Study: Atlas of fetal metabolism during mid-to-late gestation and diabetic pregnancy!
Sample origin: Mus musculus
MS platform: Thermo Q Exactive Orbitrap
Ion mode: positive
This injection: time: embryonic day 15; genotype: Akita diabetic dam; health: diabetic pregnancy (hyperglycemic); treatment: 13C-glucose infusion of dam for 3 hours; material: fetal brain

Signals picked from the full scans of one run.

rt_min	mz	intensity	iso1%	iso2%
8.52	262.068	2.0e4	-	-
8.52	193.031	1.9e4	-	-
8.52	402.151	1.5e4	-	-
8.52	185.990	1.4e4	-	-
8.58	146.027	2.0e5	13	21
8.58	749.105	1.7e5	32	-
8.58	212.130	1.4e5	-	-
8.58	212.175	1.4e5	-	-
8.58	494.079	1.1e5	-	-
8.58	890.123	8.7e4	-	-
8.58	156.127	6.2e4	-	-
8.58	212.053	5.2e4	-	-
8.58	214.014	4.0e4	-	-
8.58	561.195	3.4e4	-	-
8.58	422.223	3.1e4	-	-
8.58	192.102	2.5e4	-	-
8.58	385.058	2.1e4	-	-
8.58	450.004	2.0e4	-	-
8.63	241.048	2.3e5	-	-
8.63	710.072	1.5e5	25	-
8.63	235.092	5.9e4	-	-
8.63	175.082	3.5e4	-	-
8.63	382.133	3.1e4	-	-
8.63	382.066	2.8e4	-	-
8.63	156.103	1.9e4	-	-
8.63	191.960	1.5e4	-	-
8.68	142.007	2.4e5	-	-
8.68	141.980	2.4e5	-	-
8.68	110.071	2.4e5	-	-
8.68	142.070	2.1e5	-	-
8.68	142.031	1.1e5	16	-
8.68	323.180	7.6e4	29	-
8.68	156.054	7.5e4	-	-
8.68	851.090	6.1e4	-	-
8.68	156.096	5.9e4	-	-
8.68	469.104	5.0e4	-	-
8.68	156.083	4.1e4	-	-
8.68	142.051	3.8e4	-	-
8.68	142.015	3.3e4	-	-
8.68	271.104	2.4e4	-	-
